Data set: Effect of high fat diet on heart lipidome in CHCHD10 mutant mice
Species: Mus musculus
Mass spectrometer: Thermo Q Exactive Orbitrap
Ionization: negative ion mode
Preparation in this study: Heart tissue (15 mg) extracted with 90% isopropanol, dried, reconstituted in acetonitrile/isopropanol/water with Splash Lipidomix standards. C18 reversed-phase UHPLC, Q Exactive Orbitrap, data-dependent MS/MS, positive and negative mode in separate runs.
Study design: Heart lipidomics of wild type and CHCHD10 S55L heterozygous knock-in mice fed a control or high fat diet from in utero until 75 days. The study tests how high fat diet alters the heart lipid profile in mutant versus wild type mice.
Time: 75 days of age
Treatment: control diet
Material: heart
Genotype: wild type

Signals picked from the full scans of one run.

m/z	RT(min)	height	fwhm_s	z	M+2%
798.6068	18.10	8.8e4	7	-	-
707.5401	18.10	7.2e4	5	-	-
1514.0541	18.12	5.1e5	7	1	51
1433.0703	18.12	2.5e5	6	1	38
1488.0420	18.12	1.5e5	5	-	-
904.5678	18.12	1.4e5	6	-	-
231.9312	18.12	1.4e5	13	-	-
716.5139	18.12	8.6e4	11	-	-
841.5201	18.12	8.0e4	8	-	-
312.1715	18.12	7.8e4	8	-	-
842.5293	18.12	7.6e4	7	-	-
785.5092	18.14	2.8e5	8	-	-
1470.0326	18.14	1.8e5	5	1	-
807.4890	18.14	1.7e5	6	-	-
1540.0651	18.14	1.6e5	8	1	-
1496.0466	18.14	1.3e5	9	1	-
909.5974	18.14	1.2e5	7	-	-
221.1541	18.14	8.8e4	8	-	-
473.2814	18.14	8.5e4	6	-	-
294.1785	18.14	7.8e4	15	-	-
835.5683	18.14	5.6e4	5	-	-
1295.8203	18.16	1.4e5	8	-	-
858.4888	18.16	1.4e5	5	-	-
806.4776	18.16	1.3e5	6	-	-
297.1525	18.16	1.0e5	8	-	-
672.4973	18.17	3.7e5	9	1	-
811.5287	18.17	2.4e5	13	-	-
723.5824	18.17	2.1e5	9	-	-
850.5973	18.17	1.7e5	7	-	-
852.4712	18.17	1.5e5	7	-	-
1506.0887	18.19	2.4e5	13	1	-
908.5183	18.19	1.9e5	5	-	-
777.9960	18.19	9.9e4	7	-	-
863.5327	18.19	9.4e4	7	-	-
1524.0987	18.21	3.6e5	11	1	-
1237.7782	18.21	2.7e5	5	-	-
934.6472	18.21	2.1e5	9	-	-
1598.1347	18.21	2.1e5	6	-	-
729.5275	18.21	7.8e4	9	-	-
1498.0628	18.23	5.0e5	7	1	42
842.5931	18.23	3.1e5	16	-	-
1572.1215	18.23	2.0e5	7	-	-
1279.8239	18.23	1.5e5	6	-	-
901.5826	18.23	7.1e4	14	-	-
928.5921	18.25	4.5e5	9	1	-
675.4975	18.25	4.2e5	8	1	-
1551.1158	18.25	3.8e5	9	1	-
934.5349	18.27	2.6e5	14	-	-
1335.1134	18.29	4.0e5	8	1	-
765.5661	18.29	2.7e5	9	-	-
215.0093	18.29	2.5e5	8	-	-
889.5428	18.29	2.2e5	7	-	-
952.5095	18.29	1.0e5	6	-	-
201.2720	18.29	9.7e4	7	-	-
1221.7833	18.31	4.9e5	6	-	-
1305.0846	18.31	4.3e5	5	1	-
843.5882	18.31	3.7e5	11	1	-
201.3974	18.31	3.0e5	10	-	-
888.5361	18.31	2.1e5	10	-	-
1533.1088	18.33	4.0e5	6	1	-
1532.1054	18.33	2.6e5	15	-	-
674.4552	18.33	2.4e5	5	-	-
865.6158	18.33	2.3e5	9	-	-
221.1544	18.33	6.4e4	7	-	-
913.5823	18.35	5.6e5	13	-	-
1584.1346	18.35	3.7e5	7	-	-
207.2571	18.35	2.5e5	7	-	-
528.5262	18.35	1.1e5	7	-	-
564.5034	18.35	1.0e5	11	-	-
573.5256	18.37	1.9e5	6	-	-
864.6116	18.38	4.6e5	15	-	-
213.9014	18.38	3.8e5	9	-	-
568.4939	18.38	3.7e5	5	1	-
984.5499	18.38	3.0e5	8	-	-
856.2486	18.38	2.2e5	7	-	-
213.7761	18.38	1.3e5	5	-	-
214.1524	18.38	6.7e4	6	-	-
938.5524	18.40	3.6e5	8	-	-
840.6043	18.40	3.0e5	7	-	-
897.5978	18.40	2.9e5	9	-	-
853.9193	18.40	2.8e5	7	1	-
1131.7307	18.40	1.7e5	7	-	-
948.5938	18.42	4.1e5	9	-	-
914.5856	18.42	3.3e5	10	-	-
906.6224	18.42	2.9e5	9	-	-
870.5770	18.42	2.5e5	10	-	-
727.5291	18.42	2.0e5	7	-	-
591.5224	18.44	3.8e5	7	-	-
892.6070	18.44	3.4e5	11	1	-
594.5356	18.44	2.1e5	5	-	-
205.4102	18.44	1.2e5	7	-	-
1521.1361	18.46	2.6e5	7	-	-
768.5458	18.48	5.7e5	13	-	-
1522.1397	18.48	4.9e5	7	-	-
885.5497	18.48	4.3e5	11	-	-
1540.0712	18.48	3.8e5	8	-	-
890.4651	18.48	3.8e5	6	-	-
1558.0877	18.48	3.4e5	10	1	-
850.5614	18.48	3.1e5	7	1	-
634.8820	18.48	2.3e5	10	-	-
283.2636	18.48	1.1e5	10	-	-
1465.9688	18.50	5.1e5	802	-	-
1542.0862	18.50	5.0e5	9	1	-
792.1408	18.50	3.7e5	7	3	-
978.4771	18.50	2.8e5	6	-	-
814.5967	18.50	2.5e5	7	-	-
827.6290	18.50	2.5e5	15	-	-
1524.0974	18.52	4.0e5	5	-	-
977.4717	18.52	2.6e5	9	-	-
231.9310	18.52	2.3e5	9	-	-
327.2324	18.52	1.1e5	11	-	-
920.4972	18.54	5.6e5	11	1	-
874.5033	18.54	5.1e5	13	1	-
790.9619	18.54	4.5e5	11	-	-
977.6242	18.54	3.6e5	9	-	-
339.1992	18.54	3.2e5	5	-	-
888.5132	18.54	2.6e5	14	-	-
741.5881	18.54	2.1e5	8	-	-
752.5500	18.56	4.3e5	10	-	-
1481.8899	18.56	2.1e5	6	-	-
1568.0977	18.59	2.6e5	6	-	-
935.4630	18.59	1.6e5	8	-	-
1574.1382	18.63	3.8e5	10	1	-
1564.1498	18.63	2.3e5	6	-	-
1510.1196	18.63	2.1e5	6	-	-
202.5511	18.63	1.7e5	6	-	-
853.6460	18.65	2.9e5	21	-	-
831.4895	18.65	2.6e5	9	-	-
1561.1380	18.65	2.5e5	10	1	-
207.9012	18.65	2.3e5	10	-	-
803.5643	18.65	1.6e5	8	-	-
207.6504	18.67	5.0e5	10	-	-
1590.1697	18.67	3.6e5	11	-	-
831.7010	18.67	2.4e5	9	-	-
1035.5739	18.67	1.9e5	7	-	-
907.5922	18.67	1.4e5	9	-	-
207.7759	18.67	1.0e5	8	-	-
727.5282	18.69	3.7e5	10	-	-
1454.8712	18.69	3.0e5	10	1	53
914.5545	18.69	2.9e5	13	1	-
831.2228	18.69	2.6e5	11	-	-
831.6610	18.71	3.8e5	8	-	-
960.5512	18.71	2.5e5	11	1	-
882.5618	18.71	1.6e5	9	-	-
836.5794	18.71	1.2e5	8	-	-
1017.5224	18.71	9.6e4	8	-	-
813.5456	18.71	9.3e4	7	-	-
812.5800	18.71	9.1e4	7	-	-
800.5591	18.73	4.2e5	10	-	-
1592.1743	18.73	1.9e5	9	-	-
946.5782	18.73	1.3e5	7	-	-
924.5887	18.73	9.9e4	9	-	-
845.5695	18.73	8.0e4	8	-	-
700.5283	18.75	5.0e5	9	1	-
762.5454	18.75	4.6e5	9	1	-
1277.8110	18.75	4.4e5	9	1	35
1540.0730	18.75	4.1e5	12	1	-
1560.1334	18.75	2.3e5	6	-	-
1498.0627	18.75	2.0e5	6	1	-
966.5680	18.75	1.7e5	12	-	-
690.0062	18.75	9.3e4	12	-	-
833.5098	18.77	1.4e5	5	-	-
1508.0974	18.77	1.2e5	6	-	-
687.5438	18.77	1.1e5	7	-	-
1257.7352	18.77	7.4e4	7	-	-
1565.1511	18.77	7.2e4	6	-	-
1502.1156	18.79	2.4e5	10	1	56
842.5296	18.79	2.2e5	6	1	-
811.5269	18.79	2.0e5	9	-	-
841.5771	18.79	1.4e5	12	-	-
810.5674	18.79	7.6e4	7	-	-
207.1386	18.79	6.5e4	6	-	-
789.6102	18.81	2.1e5	7	-	-
593.5328	18.81	2.1e5	8	-	-
872.5632	18.81	2.0e5	7	-	-
565.5100	18.81	1.8e5	12	-	-
954.6066	18.81	1.7e5	5	-	-
754.5418	18.81	1.6e5	7	-	-
1466.0584	18.81	1.6e5	6	-	-
221.1542	18.81	7.2e4	7	-	-
567.5070	18.81	6.7e4	5	-	-
868.6059	18.82	5.7e5	12	1	12
784.5117	18.82	4.5e5	6	1	-
786.5456	18.82	2.9e5	8	-	-
903.5155	18.82	1.5e5	7	-	-
379.2682	18.82	1.2e5	9	-	-
1208.7207	18.82	9.8e4	8	-	-
265.1475	18.82	8.2e4	5	-	-
1183.7203	18.84	4.4e5	13	1	28
473.2814	18.84	1.3e5	6	-	-
781.5570	18.84	1.1e5	5	-	-
1526.1139	18.86	3.8e5	14	1	55
1543.0935	18.86	3.6e5	9	1	-
953.6212	18.86	2.9e5	16	1	-
1265.9820	18.88	4.4e5	531	-	-
824.4970	18.88	2.1e5	9	-	-
853.5785	18.88	1.5e5	9	-	-
215.4682	18.88	7.2e4	11	-	-
1511.0892	18.90	5.6e5	9	-	-
850.5013	18.90	3.7e5	17	-	-
